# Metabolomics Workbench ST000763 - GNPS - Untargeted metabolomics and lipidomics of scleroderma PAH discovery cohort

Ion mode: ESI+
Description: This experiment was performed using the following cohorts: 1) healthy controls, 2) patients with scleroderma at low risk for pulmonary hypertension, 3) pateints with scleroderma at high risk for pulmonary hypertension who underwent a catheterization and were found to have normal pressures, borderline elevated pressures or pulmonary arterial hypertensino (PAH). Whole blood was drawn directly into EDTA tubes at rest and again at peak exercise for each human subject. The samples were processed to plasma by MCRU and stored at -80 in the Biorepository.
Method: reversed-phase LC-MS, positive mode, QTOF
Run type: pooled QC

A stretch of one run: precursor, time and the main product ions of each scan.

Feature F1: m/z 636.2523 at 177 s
636.2454 Th, 999; 576.1084 Th, 96
356.2208 Th, 57; 355.2239 Th, 38
338.1941 Th, 18; 100.1121 Th, 409

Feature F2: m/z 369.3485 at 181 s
369.3502 Th, 999; 286.1437 Th, 73
248.9981 Th, 205; 221.0179 Th, 579
198.1220 Th, 244; 197.1200 Th, 243
177.0143 Th, 115; 167.1424 Th, 168
155.0789 Th, 162; 88.1092 Th, 122
84.0792 Th, 199

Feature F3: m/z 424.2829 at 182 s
424.2795 Th, 999; 422.2659 Th, 294
407.2455 Th, 64; 325.2814 Th, 191
266.1535 Th, 95; 237.1520 Th, 588
215.9775 Th, 47

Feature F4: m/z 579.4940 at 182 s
579.4937 Th, 999; 577.6188 Th, 16
561.4837 Th, 389; 561.4354 Th, 21
543.4799 Th, 79; 543.4452 Th, 15
515.4789 Th, 15; 480.4092 Th, 14
480.2429 Th, 19; 478.2299 Th, 14
449.3717 Th, 43; 391.3969 Th, 14
391.3746 Th, 13; 377.3820 Th, 17
245.2319 Th, 14; 185.1141 Th, 20
171.1034 Th, 19; 139.1129 Th, 13
121.0976 Th, 20; 100.1143 Th, 23
69.0701 Th, 13; 59.0639 Th, 58

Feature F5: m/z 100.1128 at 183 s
100.1140 Th, 696; 83.0874 Th, 777
55.0575 Th, 999; 53.0424 Th, 35

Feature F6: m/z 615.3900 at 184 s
615.3933 Th, 999; 598.5127 Th, 328
597.4999 Th, 111; 597.4304 Th, 51
580.5016 Th, 272; 580.4775 Th, 46
562.5057 Th, 37; 562.4771 Th, 100
556.1671 Th, 25; 555.3170 Th, 74
490.0499 Th, 47; 460.0063 Th, 34
439.3487 Th, 18; 358.0754 Th, 20
318.2721 Th, 190; 317.2668 Th, 195
300.2520 Th, 36; 282.2474 Th, 166
281.2547 Th, 194; 263.2408 Th, 34
245.2195 Th, 25; 199.0212 Th, 52

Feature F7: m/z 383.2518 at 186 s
383.2542 Th, 407; 323.2239 Th, 999
309.2099 Th, 56

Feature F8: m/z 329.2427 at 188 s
329.2426 Th, 999; 312.1602 Th, 26
270.1388 Th, 25; 269.1584 Th, 66
253.0252 Th, 24; 252.9978 Th, 170
250.9979 Th, 47; 250.9863 Th, 24
176.9908 Th, 72; 174.9920 Th, 222
98.9851 Th, 412; 80.9705 Th, 13

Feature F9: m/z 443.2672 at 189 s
443.2622 Th, 999; 383.2955 Th, 184
383.2437 Th, 411; 339.0085 Th, 77
323.2233 Th, 560; 309.2122 Th, 489

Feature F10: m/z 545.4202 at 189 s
545.4209 Th, 999; 485.1236 Th, 101
443.2523 Th, 39; 295.2334 Th, 79

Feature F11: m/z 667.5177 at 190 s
667.5127 Th, 999; 649.5131 Th, 9
607.5204 Th, 14; 607.4985 Th, 11
607.4829 Th, 22; 383.2512 Th, 37
323.2238 Th, 102; 309.2104 Th, 236
308.2289 Th, 8; 184.0704 Th, 8

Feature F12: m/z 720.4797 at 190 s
720.4808 Th, 999; 184.0748 Th, 251

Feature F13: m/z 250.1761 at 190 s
250.1795 Th, 999; 208.1856 Th, 385
166.1303 Th, 269; 124.0902 Th, 52
124.0831 Th, 78; 95.0889 Th, 23

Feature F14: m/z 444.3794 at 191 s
444.3825 Th, 999; 399.2460 Th, 50
384.2673 Th, 49; 383.2521 Th, 24
324.2481 Th, 30; 324.2280 Th, 154
323.2266 Th, 71; 315.1813 Th, 66
310.2145 Th, 288; 309.2129 Th, 180
100.1131 Th, 309; 83.0886 Th, 30
59.0629 Th, 300

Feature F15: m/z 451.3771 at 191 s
451.3765 Th, 999; 415.3762 Th, 89
407.2598 Th, 44; 389.2670 Th, 244
368.1646 Th, 42; 100.1120 Th, 16

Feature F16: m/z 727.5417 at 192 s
727.5372 Th, 161; 667.5173 Th, 999
607.4963 Th, 34; 443.2684 Th, 259
383.2487 Th, 75; 323.2242 Th, 43
309.2095 Th, 148

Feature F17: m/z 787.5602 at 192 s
787.5577 Th, 999; 727.5807 Th, 32
727.5413 Th, 179; 695.5185 Th, 36
653.4924 Th, 40; 635.5167 Th, 27
635.4842 Th, 36; 503.1943 Th, 27
443.2644 Th, 734; 401.2560 Th, 55
383.2499 Th, 68; 309.2107 Th, 162
184.0725 Th, 61

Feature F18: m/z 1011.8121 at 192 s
1011.8059 Th, 999; 951.6209 Th, 74
727.5358 Th, 144; 667.5146 Th, 945
653.4867 Th, 49

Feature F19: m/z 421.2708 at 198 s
361.0559 Th, 260; 356.0916 Th, 172
257.0034 Th, 488; 198.9708 Th, 32
198.9565 Th, 145; 169.0280 Th, 999
113.0017 Th, 436; 71.0868 Th, 77

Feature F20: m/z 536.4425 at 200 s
536.4370 Th, 999; 518.3471 Th, 116
503.1168 Th, 115; 501.4529 Th, 114
478.4092 Th, 310; 478.3827 Th, 484
460.3825 Th, 365; 441.1312 Th, 107
437.3597 Th, 36; 281.0524 Th, 266
100.1139 Th, 312; 59.0616 Th, 26

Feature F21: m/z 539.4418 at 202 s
539.4398 Th, 999; 481.2273 Th, 32
479.2770 Th, 73; 479.1249 Th, 55
468.3913 Th, 54; 419.2291 Th, 34
282.0552 Th, 70; 209.1060 Th, 12
159.1164 Th, 21; 128.9518 Th, 9
59.0639 Th, 252

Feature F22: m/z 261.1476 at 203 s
261.1497 Th, 73; 227.1913 Th, 82
222.9121 Th, 81; 202.0445 Th, 39
201.0737 Th, 64; 160.0377 Th, 126
160.0053 Th, 57; 159.9960 Th, 52
159.0296 Th, 260; 158.9934 Th, 143
141.0043 Th, 140; 140.0029 Th, 193
99.9780 Th, 265; 98.9776 Th, 999
54.9915 Th, 30

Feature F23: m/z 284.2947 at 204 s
284.2927 Th, 999; 239.1391 Th, 135
199.1816 Th, 73; 199.1451 Th, 97
183.1117 Th, 56; 183.0787 Th, 21
182.0927 Th, 21; 179.9933 Th, 35
171.0956 Th, 54; 164.0258 Th, 29
159.1480 Th, 26; 157.0888 Th, 58
156.0836 Th, 32; 141.0603 Th, 51
127.0836 Th, 41; 125.0681 Th, 23
111.0797 Th, 22; 102.9686 Th, 21
102.0930 Th, 62; 100.1100 Th, 41
98.9825 Th, 24; 88.1134 Th, 116

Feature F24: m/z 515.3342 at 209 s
515.3378 Th, 999; 471.3440 Th, 400
455.3103 Th, 21; 455.2115 Th, 23
453.3300 Th, 186; 323.0944 Th, 20

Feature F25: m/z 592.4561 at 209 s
592.4531 Th, 999; 590.5571 Th, 10
575.4704 Th, 99; 557.4565 Th, 113
556.4297 Th, 10; 548.2184 Th, 13
539.4441 Th, 29; 534.3671 Th, 21
534.3405 Th, 11; 529.4584 Th, 20
529.3780 Th, 13; 521.4327 Th, 23
459.3773 Th, 15; 389.3348 Th, 11
345.2715 Th, 10; 279.2329 Th, 46
277.2131 Th, 42; 259.2062 Th, 11
184.0710 Th, 11; 137.1330 Th, 10
100.1124 Th, 218; 83.0878 Th, 16

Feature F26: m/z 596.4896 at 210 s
596.4889 Th, 952; 579.4954 Th, 668
579.4645 Th, 44; 578.4623 Th, 35
561.4806 Th, 999; 543.4799 Th, 757
536.2440 Th, 101; 525.4695 Th, 123
515.4903 Th, 33; 515.4732 Th, 41
497.4745 Th, 32; 479.3900 Th, 56
417.3763 Th, 52; 318.1879 Th, 32
307.2639 Th, 32; 245.2259 Th, 47
100.1123 Th, 135

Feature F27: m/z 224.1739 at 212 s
224.1733 Th, 999; 182.1655 Th, 40
182.1286 Th, 584; 182.0992 Th, 158
150.0272 Th, 287; 141.1436 Th, 35
141.0983 Th, 35; 140.1209 Th, 104
140.0780 Th, 104; 122.0734 Th, 130
93.0724 Th, 28; 91.0597 Th, 84

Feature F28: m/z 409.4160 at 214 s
392.2856 Th, 702; 326.1824 Th, 78
308.1653 Th, 114; 280.1594 Th, 91
279.1558 Th, 127; 168.0332 Th, 112
167.0352 Th, 164; 150.0253 Th, 513
149.0233 Th, 999; 100.1159 Th, 84
71.0892 Th, 41; 58.0773 Th, 33

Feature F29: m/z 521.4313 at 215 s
521.4281 Th, 999; 504.3017 Th, 96
100.1133 Th, 114; 59.0644 Th, 270

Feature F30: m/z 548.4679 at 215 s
548.4625 Th, 999; 531.4634 Th, 182
531.4459 Th, 968; 531.4296 Th, 454
489.2666 Th, 726; 449.2523 Th, 83
428.3699 Th, 163; 291.2222 Th, 67
279.2365 Th, 833; 251.1956 Th, 957
189.9733 Th, 54; 173.1293 Th, 104
149.1340 Th, 144; 135.1161 Th, 183
104.1072 Th, 161; 100.1154 Th, 79
88.1139 Th, 37; 74.0998 Th, 169

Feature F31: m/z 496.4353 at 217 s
496.4345 Th, 937; 478.3257 Th, 312
478.3041 Th, 312; 413.2617 Th, 97
184.0723 Th, 999; 133.0830 Th, 110
104.1066 Th, 145; 100.1103 Th, 649
83.0870 Th, 130

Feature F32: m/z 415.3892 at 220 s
415.3862 Th, 468; 398.2402 Th, 153
397.3582 Th, 178; 373.2226 Th, 295
356.1183 Th, 192; 355.2220 Th, 324
355.1175 Th, 96; 332.2082 Th, 186
303.1418 Th, 399; 302.1423 Th, 133
295.1928 Th, 690; 294.9556 Th, 131
252.0919 Th, 121; 184.0742 Th, 415
182.0700 Th, 103; 103.1292 Th, 104
102.1307 Th, 148; 100.1106 Th, 242
89.1156 Th, 120; 89.0781 Th, 120
88.1139 Th, 999; 59.0633 Th, 612

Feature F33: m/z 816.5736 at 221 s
816.5668 Th, 999; 813.9631 Th, 8
799.5362 Th, 7; 798.5592 Th, 182
716.4875 Th, 23; 185.0735 Th, 11
184.0729 Th, 166

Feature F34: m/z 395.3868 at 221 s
395.3883 Th, 999; 378.3296 Th, 117
378.3192 Th, 195; 378.2547 Th, 117
377.3753 Th, 176; 359.3626 Th, 76
335.1558 Th, 257; 312.2243 Th, 142
312.1894 Th, 248; 312.1283 Th, 284
308.2443 Th, 141; 296.1999 Th, 242
296.1640 Th, 311; 294.1435 Th, 190
212.1112 Th, 88; 195.1208 Th, 147
153.0337 Th, 218; 149.1311 Th, 86
100.1153 Th, 166; 84.0822 Th, 193
69.0718 Th, 88; 59.0633 Th, 166

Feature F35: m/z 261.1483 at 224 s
159.0282 Th, 332; 141.0424 Th, 42
139.9976 Th, 208; 99.9775 Th, 379
98.9748 Th, 999

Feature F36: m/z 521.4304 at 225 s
521.4305 Th, 999; 504.3092 Th, 357
184.0680 Th, 216; 59.0654 Th, 183

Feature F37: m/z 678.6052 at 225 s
678.6024 Th, 999; 618.1813 Th, 115
561.4740 Th, 24; 184.0632 Th, 153
100.1140 Th, 219

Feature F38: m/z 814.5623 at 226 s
814.5524 Th, 999; 796.5449 Th, 165
754.3881 Th, 8; 714.4644 Th, 6
674.4289 Th, 6; 496.3346 Th, 6
184.0721 Th, 160

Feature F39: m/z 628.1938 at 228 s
628.1953 Th, 599; 611.1687 Th, 39
593.1531 Th, 80; 445.1192 Th, 318
429.0907 Th, 178; 371.1005 Th, 999
355.0703 Th, 940; 341.0171 Th, 185
297.0845 Th, 71; 281.0505 Th, 234
266.9994 Th, 241; 223.0635 Th, 269
207.0306 Th, 69

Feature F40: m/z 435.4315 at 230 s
417.3801 Th, 174; 417.1762 Th, 58
352.2269 Th, 160; 352.2010 Th, 213
352.1559 Th, 213; 334.1859 Th, 52
184.0694 Th, 193; 100.1137 Th, 999
59.0621 Th, 109

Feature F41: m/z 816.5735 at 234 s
816.5688 Th, 999; 813.9911 Th, 7
798.5598 Th, 127; 716.4888 Th, 13
676.4536 Th, 16; 185.0770 Th, 10
184.0730 Th, 113

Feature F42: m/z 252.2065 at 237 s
252.2056 Th, 999; 235.1696 Th, 350
210.1572 Th, 199; 210.1243 Th, 251
179.1052 Th, 31; 169.0961 Th, 135
168.1143 Th, 632; 151.0934 Th, 28
151.0512 Th, 128; 150.0274 Th, 57
149.0256 Th, 28; 126.0672 Th, 156
126.0607 Th, 26; 101.0633 Th, 128

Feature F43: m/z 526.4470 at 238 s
526.4440 Th, 999; 88.1133 Th, 552
88.0770 Th, 108

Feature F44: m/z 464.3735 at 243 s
464.3706 Th, 999; 447.1224 Th, 86
447.1030 Th, 57; 446.3884 Th, 86
357.0896 Th, 282; 355.0678 Th, 614
281.0620 Th, 114; 266.9933 Th, 133
223.0614 Th, 91; 74.0976 Th, 330

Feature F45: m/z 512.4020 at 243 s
495.4006 Th, 999; 327.2060 Th, 812

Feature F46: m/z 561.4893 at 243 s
561.4830 Th, 999; 543.4669 Th, 108
462.3999 Th, 61; 444.3913 Th, 22
431.3524 Th, 21; 419.3903 Th, 63
307.2746 Th, 27; 171.1457 Th, 20
161.1356 Th, 7; 101.1147 Th, 41
100.1163 Th, 8; 95.0833 Th, 5

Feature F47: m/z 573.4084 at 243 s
573.4004 Th, 999; 556.4681 Th, 180
529.2823 Th, 20; 415.2698 Th, 17
321.2401 Th, 46; 59.0652 Th, 26

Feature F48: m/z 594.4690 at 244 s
577.4827 Th, 999; 577.4614 Th, 83
576.4393 Th, 666; 559.4723 Th, 533
559.4485 Th, 410; 523.4601 Th, 238
523.3632 Th, 238; 499.1050 Th, 232
487.0700 Th, 459; 457.0148 Th, 148
184.0711 Th, 611; 104.1113 Th, 212
100.1145 Th, 549; 81.0691 Th, 62

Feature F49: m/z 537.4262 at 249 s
477.3377 Th, 159; 100.1124 Th, 219
59.0645 Th, 999

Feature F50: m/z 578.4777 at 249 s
578.4813 Th, 768; 561.4882 Th, 999
543.4783 Th, 341; 525.4667 Th, 114
518.2443 Th, 45; 511.1900 Th, 53
479.3741 Th, 810; 461.3567 Th, 79
419.3444 Th, 108; 417.3795 Th, 31
391.3183 Th, 71; 349.2768 Th, 47
321.2392 Th, 39; 307.2372 Th, 84
280.2310 Th, 78; 279.2247 Th, 33
279.1920 Th, 39; 251.1581 Th, 37
100.1133 Th, 63

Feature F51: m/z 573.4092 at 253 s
573.4132 Th, 999; 462.0184 Th, 68
59.0620 Th, 55

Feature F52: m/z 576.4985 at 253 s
576.4967 Th, 755; 559.4738 Th, 999
559.4028 Th, 41; 541.4573 Th, 225
523.4417 Th, 56; 447.3607 Th, 36
403.3507 Th, 52; 333.2779 Th, 31
305.2509 Th, 84; 279.2350 Th, 391
137.1345 Th, 37

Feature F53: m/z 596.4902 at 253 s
596.4970 Th, 674; 579.5238 Th, 45
579.4949 Th, 754; 561.4895 Th, 999
543.4820 Th, 824; 543.4616 Th, 61
533.4869 Th, 43; 525.4651 Th, 43
515.4783 Th, 274; 497.4661 Th, 62
477.3779 Th, 135; 461.3543 Th, 80
419.3563 Th, 57; 419.3443 Th, 311
403.3495 Th, 93; 330.1367 Th, 51
298.2773 Th, 64; 279.2332 Th, 47
245.2286 Th, 68; 155.0728 Th, 35
100.1112 Th, 185; 81.0753 Th, 34

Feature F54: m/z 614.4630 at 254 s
614.4627 Th, 999; 597.5070 Th, 78
555.1713 Th, 219; 496.1637 Th, 53
496.1433 Th, 36; 459.0305 Th, 17
400.9762 Th, 48; 281.2434 Th, 80
281.0108 Th, 54; 100.1162 Th, 56
100.1068 Th, 24

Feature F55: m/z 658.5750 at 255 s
658.5768 Th, 999; 647.5213 Th, 77
647.4853 Th, 85; 623.4720 Th, 101
622.4363 Th, 50; 620.4185 Th, 150
599.4250 Th, 74; 598.4152 Th, 858
597.2844 Th, 74; 593.3721 Th, 123
473.2501 Th, 153; 318.1773 Th, 36
184.0767 Th, 86; 133.0840 Th, 70
100.1138 Th, 537

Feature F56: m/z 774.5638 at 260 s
774.5594 Th, 999; 756.5504 Th, 791
184.0723 Th, 238

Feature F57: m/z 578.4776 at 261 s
578.4828 Th, 824; 561.4908 Th, 647
543.4731 Th, 146; 525.4662 Th, 32
479.3753 Th, 999; 461.3603 Th, 126
449.3652 Th, 46; 443.3498 Th, 47
419.3551 Th, 40; 417.3745 Th, 37
281.2444 Th, 34; 280.2331 Th, 35
279.2309 Th, 33; 100.1128 Th, 72

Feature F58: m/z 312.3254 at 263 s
312.3280 Th, 999; 295.2108 Th, 61
295.1774 Th, 101; 277.2062 Th, 20
270.1548 Th, 19; 183.1124 Th, 143
165.0932 Th, 45; 154.0879 Th, 29
127.0800 Th, 40; 102.0908 Th, 36
100.0427 Th, 18; 98.0574 Th, 23
84.0841 Th, 22; 74.0994 Th, 10

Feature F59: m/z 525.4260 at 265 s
525.4285 Th, 999; 490.4006 Th, 207
356.2501 Th, 44; 184.0722 Th, 63
59.0629 Th, 54

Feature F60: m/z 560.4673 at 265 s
560.4708 Th, 786; 542.4550 Th, 51
500.2324 Th, 65; 461.3611 Th, 999
461.3325 Th, 93; 443.3528 Th, 860
425.3436 Th, 229; 401.3380 Th, 44
219.1028 Th, 86; 217.1257 Th, 43
179.0704 Th, 65; 177.0525 Th, 180
165.0937 Th, 31; 100.1109 Th, 114

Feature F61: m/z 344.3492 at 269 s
344.3506 Th, 954; 327.1991 Th, 98
327.0777 Th, 999; 327.0108 Th, 237
251.0045 Th, 91; 215.0270 Th, 59
174.9940 Th, 90; 153.0744 Th, 65
152.0640 Th, 65; 98.9865 Th, 101

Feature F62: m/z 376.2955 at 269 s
376.2955 Th, 999; 331.1854 Th, 180
274.9329 Th, 66; 256.9618 Th, 476
168.1172 Th, 51; 100.1117 Th, 79
98.9816 Th, 20

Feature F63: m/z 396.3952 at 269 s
396.3946 Th, 784; 338.3387 Th, 135
289.1838 Th, 37; 59.0629 Th, 999
